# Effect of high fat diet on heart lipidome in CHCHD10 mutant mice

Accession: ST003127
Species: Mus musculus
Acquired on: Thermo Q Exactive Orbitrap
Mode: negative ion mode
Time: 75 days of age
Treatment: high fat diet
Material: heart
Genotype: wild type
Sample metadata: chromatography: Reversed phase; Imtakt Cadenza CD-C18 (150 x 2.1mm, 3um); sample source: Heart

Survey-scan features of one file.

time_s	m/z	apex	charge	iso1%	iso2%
448	777.4288	4.1e4	-	-	-
448	710.2881	4.0e4	-	-	-
448	669.4096	3.7e4	-	-	-
449	620.3341	5.2e5	-	-	-
449	480.3097	4.2e5	1	25	4
449	1159.7133	3.9e5	1	88	26
449	652.3237	3.3e5	-	-	-
449	698.3202	2.8e5	1	40	-
449	626.3208	2.7e5	1	47	37
449	1108.7160	2.3e5	1	68	20
449	721.3291	2.0e5	-	-	-
449	766.3081	1.9e5	1	40	-
449	1227.7008	1.7e5	1	67	25
449	716.2918	1.4e5	1	41	42
449	713.2844	1.3e5	-	-	-
449	694.3079	1.2e5	1	38	44
449	714.2921	1.1e5	-	-	-
449	789.3143	9.4e4	-	-	-
449	1244.6870	9.0e4	1	39	-
449	869.4197	8.3e4	1	43	-
449	1221.6835	6.3e4	-	-	-
449	736.2780	6.3e4	-	-	-
449	1289.6696	6.2e4	1	63	-
449	1295.6889	6.1e4	1	74	-
449	1003.6728	5.5e4	-	-	-
449	1211.6822	5.3e4	-	-	-
449	666.3997	5.2e4	-	-	-
449	709.2896	4.6e4	-	-	-
449	568.0010	4.5e4	-	-	-
449	221.1544	4.1e4	-	-	-
449	378.1533	4.0e4	-	-	-
449	568.7122	4.0e4	-	-	-
449	684.3333	3.9e4	-	-	-
451	653.3417	3.8e5	1	32	10
451	772.3244	2.5e5	1	32	-
451	688.3211	2.2e5	1	45	-
451	1081.6964	1.2e5	1	43	39
451	682.3422	9.7e4	-	-	-
451	781.2730	9.5e4	-	-	-
451	1143.6966	8.7e4	1	67	-
451	782.2796	8.1e4	-	-	-
451	709.4411	7.9e4	-	-	-
451	840.3125	7.9e4	1	45	-
451	783.2982	6.4e4	-	-	-
451	643.3123	6.3e4	-	-	-
451	1149.6853	6.1e4	1	94	-
451	656.3770	5.8e4	1	56	-
451	784.2802	5.6e4	-	-	-
451	1243.6729	5.6e4	-	-	-
451	1175.6879	5.4e4	-	-	-
451	611.3689	4.2e4	-	-	-
451	777.2771	4.1e4	1	65	-
451	650.9509	3.9e4	-	-	-
451	312.0949	3.8e4	-	-	-
451	1166.6728	3.6e4	-	-	-
451	1233.6508	3.6e4	-	-	-
452	271.2280	1.3e5	1	27	-
452	756.3087	1.0e5	1	40	-
452	705.3106	7.3e4	1	33	-
452	669.3140	6.3e4	-	-	-
452	612.3886	6.2e4	1	31	-
452	850.2676	5.8e4	-	-	-
452	283.2642	5.4e4	-	-	-
452	856.2863	4.3e4	-	-	-
452	642.2959	3.9e4	-	-	-
452	824.2975	3.8e4	-	-	-
453	621.3357	3.9e5	1	33	-
453	788.2990	9.2e4	-	-	-
453	722.3326	6.0e4	-	-	-
453	834.5320	4.0e4	-	-	-
453	683.3292	3.8e4	-	-	-
453	678.2920	3.7e4	-	-	-
454	594.3783	1.5e5	1	27	-
454	851.2832	4.4e4	-	-	-
457	647.3507	4.4e5	1	37	6
457	671.1022	9.2e4	1	38	20
458	603.1146	2.0e5	1	31	21
458	513.0641	1.6e5	1	31	9
458	593.0856	1.4e5	1	36	42
458	564.3318	5.0e4	1	34	-
458	387.0355	4.5e4	-	-	-
458	715.3387	4.3e4	-	-	-
458	329.0473	4.0e4	-	-	-
459	450.2998	4.3e4	1	27	-
461	575.3298	3.9e4	-	-	-
463	602.3492	1.3e5	1	33	-
463	692.4519	4.0e4	1	47	-
464	323.2595	1.2e5	1	25	-
465	984.1515	5.3e4	1	35	-
466	1003.6750	4.4e4	1	67	-
467	564.2712	1.7e5	-	-	-
467	633.2767	1.5e5	1	32	-
467	632.2591	1.1e5	-	-	-
467	606.2564	8.4e4	1	35	26
467	700.2466	7.5e4	-	-	-
467	650.2666	5.8e4	1	31	-
467	283.2641	5.2e4	-	-	-
467	621.2382	4.9e4	-	-	-
467	580.2352	4.8e4	1	40	53
467	674.2435	4.6e4	1	35	-
467	578.3472	4.4e4	1	41	-
467	649.2500	4.1e4	-	-	-
467	489.3122	4.0e4	1	20	-
469	616.2851	5.0e5	1	30	6
469	961.6275	3.0e5	1	53	16
469	983.6094	2.2e5	1	53	20
469	578.2874	2.1e5	1	29	-
469	684.2728	1.9e5	1	32	8
469	538.2687	1.9e5	1	28	37
469	610.2680	1.8e5	1	24	10
469	600.2694	1.8e5	1	29	-
469	678.2558	1.1e5	1	32	-
469	701.2635	9.0e4	1	21	-
469	752.2603	7.4e4	1	36	-
469	581.2614	7.0e4	1	31	-
469	1051.5969	6.4e4	1	55	-
469	1068.5857	6.0e4	1	47	-
469	668.2563	5.8e4	1	38	-
469	746.2437	5.8e4	1	31	-
469	625.2310	5.8e4	1	45	-
469	623.2466	3.8e4	-	-	-
469	627.2591	3.7e4	-	-	-
470	685.2461	5.2e4	1	35	-
470	693.2196	4.1e4	1	64	-
470	769.2506	3.6e4	-	-	-
472	506.3256	7.1e4	1	31	-
472	473.3069	5.5e4	1	37	-
477	327.2335	3.2e5	1	25	-
483	691.3391	1.1e5	1	35	8
485	708.3299	5.7e4	1	40	-
485	552.3684	4.7e4	1	35	-
486	717.3551	1.5e5	1	45	12
486	734.3460	6.4e4	1	36	12
487	785.3427	3.9e4	1	32	-
495	576.3337	3.9e4	-	-	-
497	582.3790	1.2e5	1	30	9
497	761.4151	4.7e4	1	46	-
497	734.3961	3.8e4	1	48	42
497	500.2090	3.8e4	1	31	-
498	554.3839	6.2e4	1	38	-
498	744.4252	3.7e4	1	41	-
502	675.3830	2.1e5	1	37	10
502	602.3496	1.0e5	1	33	-
503	303.2335	3.7e5	1	24	3
503	946.3517	3.5e5	1	60	19
503	929.3617	1.2e5	1	55	17
503	451.1646	6.6e4	1	20	30
503	919.3330	6.4e4	1	50	39
503	490.1672	4.8e4	1	37	-
506	313.2391	4.0e4	1	23	-
508	473.2836	3.6e4	-	-	-
509	337.3119	8.3e4	1	23	-
509	311.2961	6.7e4	1	21	-
509	500.3969	6.1e4	1	31	-
509	367.2648	3.7e4	1	29	-
509	575.2403	3.7e4	1	29	-
511	532.3031	2.2e5	1	25	-
511	549.2938	1.0e5	1	30	-
511	600.2911	8.2e4	1	30	-
511	526.4123	7.3e4	1	33	-
515	490.3314	3.7e4	1	28	-
517	485.0698	6.1e4	1	21	10
518	776.1280	8.3e4	1	44	32
518	713.1321	4.3e4	1	48	32
524	466.3316	5.4e4	1	32	-
527	481.3333	5.8e4	1	39	-
527	827.1089	5.1e4	1	33	-
527	466.1673	5.0e4	1	31	-
527	398.1327	4.3e4	1	24	31
527	534.1548	4.1e4	1	33	-
528	499.3652	1.7e5	1	34	6
528	279.2334	1.4e5	1	21	-
528	379.1581	7.7e4	1	19	-
530	578.3494	1.8e5	1	39	-
530	299.2597	1.3e5	1	20	-
530	551.3303	6.5e4	1	31	36
532	561.3593	3.8e4	1	57	-
537	525.3807	1.2e5	1	36	-
537	815.0812	3.9e4	1	47	51
538	604.3652	4.5e5	1	34	7
538	842.0998	2.4e5	1	48	26
538	825.1099	2.0e5	1	43	-
538	577.3461	1.4e5	-	-	-
538	587.3750	8.5e4	1	42	11
538	797.1149	6.1e4	-	-	-
538	541.3693	6.0e4	1	33	-
538	799.1113	4.0e4	1	41	-
539	579.3419	4.6e4	1	40	-
543	325.2754	1.3e5	1	24	-
547	329.2493	4.1e4	1	25	-
552	596.3948	2.1e5	1	34	7
554	923.5081	8.9e4	1	55	16
558	630.3805	1.4e5	1	27	-
558	603.3615	4.4e4	-	-	-
559	533.2926	4.6e5	1	32	4
559	601.2803	1.6e5	1	32	3
559	523.2636	6.2e4	1	37	41
559	669.2679	6.1e4	1	33	-
559	595.2633	5.3e4	1	28	-
559	549.2667	5.1e4	-	-	-
559	585.2649	5.0e4	1	39	-
559	663.2507	4.3e4	1	27	-
559	617.2541	3.8e4	-	-	-
560	550.2830	5.4e5	1	30	4
560	563.2828	5.5e4	1	27	-
560	618.2720	4.4e4	1	36	-
560	953.5998	3.9e4	1	46	-
562	566.2566	4.2e4	-	-	-
572	923.5083	9.0e4	1	47	-
575	669.4603	3.9e4	1	39	-
578	736.5212	3.3e5	1	46	13
588	651.3832	1.9e5	1	34	8
588	677.3987	1.6e5	1	42	10
591	923.5085	1.9e5	1	51	15
591	945.4901	4.5e4	1	46	16
607	866.5579	6.1e4	1	51	-
611	221.1551	3.7e4	-	-	-
612	510.1548	4.0e4	1	34	-
613	355.1590	7.0e4	1	14	-
613	423.3279	4.6e4	-	-	-
613	374.1329	4.3e4	1	23	35
614	255.2335	6.0e4	1	17	-
621	818.5589	4.4e4	-	-	-
623	381.1747	6.2e4	1	20	-
623	536.1707	4.0e4	1	36	-
624	468.1830	5.1e4	1	31	-
626	281.2491	1.5e5	1	15	-
627	400.1483	4.4e4	-	-	-
629	653.4652	4.2e4	-	-	-
631	492.3471	1.3e5	1	28	6
638	842.5576	4.0e4	1	54	-
642	865.5052	1.1e5	1	63	18
643	527.3964	5.1e4	1	38	-
645	818.5592	3.7e4	1	53	20
649	804.5209	4.2e4	1	48	-
651	249.9786	1.3e5	1	7	-
651	235.9266	8.6e4	-	-	-
654	606.3810	1.4e5	1	33	7
654	579.3619	3.9e4	1	38	41
655	632.3968	1.3e5	1	31	-
655	605.3778	4.1e4	-	-	-
669	841.5051	9.2e4	1	55	16
676	605.4075	1.2e5	1	44	11
676	624.4263	5.5e4	1	35	-
680	867.5213	3.9e4	1	49	-
689	817.5050	2.2e5	1	61	16
690	945.4901	7.9e4	1	47	18
691	923.5084	3.0e5	1	53	16
691	764.5526	8.3e4	1	52	-
691	762.5098	4.1e4	1	47	-
698	1303.5719	5.7e4	1	62	25
700	443.2484	7.0e4	1	36	-
704	1329.5875	3.9e4	1	80	33
710	685.4470	5.0e4	1	42	-
711	615.4047	3.7e4	1	43	-
719	793.5047	2.0e5	1	54	15
719	876.4821	1.3e5	1	57	29
719	867.5209	7.4e4	1	55	18
719	939.4801	5.0e4	1	68	22
719	961.4600	3.8e4	1	56	29
720	944.4695	5.9e4	1	44	19
729	894.5893	4.0e4	1	52	-
731	880.5162	1.1e5	1	58	21
735	905.5217	4.8e4	1	62	21
740	837.4922	6.8e4	1	53	15
749	1287.5763	7.1e4	1	56	25
751	843.5204	4.7e4	1	63	-
756	852.4817	2.3e5	1	51	-
756	920.4694	9.7e4	1	49	22
756	915.4797	9.5e4	1	50	14
756	937.4588	6.6e4	1	42	18
756	988.4568	4.2e4	1	50	-
758	940.5353	5.5e4	1	62	20
760	872.5470	2.9e5	1	57	18
761	869.5359	4.9e4	1	57	19
765	283.2647	5.4e4	1	25	-
765	870.5886	5.2e4	1	53	16
765	242.9438	4.3e4	-	-	-
766	856.5149	1.4e5	-	-	-
766	949.5088	6.0e4	1	56	22
767	881.5208	5.0e5	1	55	17
768	806.5362	7.1e4	1	56	-
772	667.4363	6.1e4	1	48	-
774	1370.7823	9.2e4	1	72	34
774	795.5202	6.6e4	1	56	17
776	855.5051	4.4e4	-	-	-
779	828.4821	6.1e4	1	52	-
781	806.5002	4.5e5	1	51	15
784	990.5502	1.2e5	1	66	23
784	939.5529	7.8e4	1	58	18
784	1058.5380	4.5e4	1	60	19
787	819.5203	2.9e5	1	54	17
787	661.4472	3.6e4	1	39	-
788	717.4731	4.5e4	1	46	-
788	887.5081	4.0e4	1	48	-
789	857.5205	4.0e5	1	51	17
790	925.5183	6.7e4	1	53	23
795	1167.7033	1.3e5	1	66	25
795	798.5312	8.7e4	1	41	17
795	916.5346	7.7e4	1	55	18
795	865.5371	4.9e4	1	46	-
796	848.5468	4.5e5	1	51	15
798	907.5383	6.1e4	1	54	17
801	1151.7086	1.8e5	1	60	24
804	852.4820	1.2e5	1	49	-
804	869.4722	6.3e4	1	43	13
805	782.5365	6.8e4	1	39	-
805	874.5622	5.1e4	1	61	22
805	920.4695	4.4e4	1	53	-
809	782.5000	5.7e4	1	53	-
810	856.5155	1.4e5	-	-	-
810	591.4044	5.7e4	1	30	-
811	743.4887	5.6e4	1	49	-
812	839.5208	8.0e4	-	-	-
814	890.5187	1.4e5	1	49	-
815	958.5079	5.1e4	1	48	-
816	821.5359	6.2e4	-	-	-
816	1178.7268	4.6e4	-	-	-
817	733.5215	5.3e4	-	-	-
819	832.5150	1.1e5	-	-	-
819	901.5758	5.0e4	-	-	-
820	795.5196	2.7e5	1	58	21
820	1474.8293	7.4e4	1	71	37
820	1177.7230	6.8e4	-	-	-
820	1102.5248	4.5e4	1	62	30
820	950.5334	4.2e4	1	73	-
820	863.5076	3.7e4	1	51	-
821	966.5493	3.6e5	1	53	20
821	915.5521	2.1e5	1	44	-
821	892.5334	1.5e5	1	50	-
821	1034.5370	1.3e5	1	61	16
821	983.5386	1.0e5	1	47	-
821	888.5332	9.3e4	1	57	-
821	652.4570	7.5e4	1	41	-
821	687.4617	7.0e4	1	52	-
821	960.5212	6.3e4	1	42	-
821	1051.5251	6.0e4	-	-	-
821	956.5203	4.0e4	1	57	-
821	909.5234	3.9e4	1	54	-
822	841.5363	7.8e4	1	62	-
822	904.5126	6.6e4	1	54	-
822	1000.5337	5.2e4	1	34	-
822	1028.5163	4.8e4	1	63	-
825	557.4580	3.8e4	-	-	-
827	901.5443	4.1e5	1	54	18
828	837.4899	5.6e4	-	-	-
829	769.5036	4.5e5	1	41	-
829	949.5072	3.8e5	1	57	18
829	1017.4946	1.2e5	1	61	-
829	745.5040	1.0e5	1	58	22
829	1085.4814	5.2e4	1	68	-
829	1034.4823	4.9e4	1	69	-
829	939.4788	4.5e4	1	66	60
831	924.5775	2.2e5	1	61	23
831	834.5090	2.1e5	1	54	18
831	1331.6011	1.9e5	1	68	32
831	966.4965	1.5e5	1	62	-
831	665.2976	8.6e4	2	71	-
831	1011.4789	4.6e4	-	-	-
831	969.5353	3.9e4	-	-	-
831	1375.5641	3.8e4	1	67	34
832	617.4196	9.7e4	1	39	-
832	1353.5833	6.7e4	1	79	32
832	992.5649	3.8e4	1	73	-
832	736.5258	3.7e4	-	-	-
833	719.5357	3.7e5	1	42	12
833	787.5238	6.6e4	1	79	40
833	713.4774	4.2e4	1	40	-
834	743.4907	6.0e4	1	49	-
834	722.4990	5.1e4	1	39	-
837	916.5326	2.7e5	1	48	18
837	984.5213	9.1e4	1	52	-
838	838.5196	6.4e4	-	-	-
839	907.5364	4.9e5	1	60	17
839	978.5044	3.7e4	-	-	-
843	839.5067	1.8e5	1	54	11
843	907.4958	5.9e4	1	65	-
843	810.5086	3.9e4	1	54	-
844	760.4934	2.4e5	1	50	-
844	856.4966	8.5e4	1	49	-
844	589.4710	3.6e4	-	-	-
848	723.4615	6.5e4	1	44	-
848	896.4686	4.1e4	1	79	39
848	948.5613	4.0e4	1	58	-
848	1163.4981	4.0e4	-	-	-
848	842.5338	3.6e4	-	-	-
849	949.5072	1.2e5	-	-	-
849	828.4816	1.1e5	1	55	-
849	588.4672	7.8e4	-	-	-
849	1017.4948	5.7e4	-	-	-
849	1157.4820	4.8e4	-	-	-
849	1130.4843	3.9e4	-	-	-
849	1141.4956	3.9e4	-	-	-
849	1367.9801	3.7e4	-	-	-
850	1027.5250	3.0e5	1	46	18
850	1078.5231	2.1e5	-	-	-
850	994.5215	1.8e5	-	-	-
850	813.5389	1.3e5	-	-	-
850	976.5286	1.2e5	-	-	-
850	1095.5117	1.1e5	1	58	-
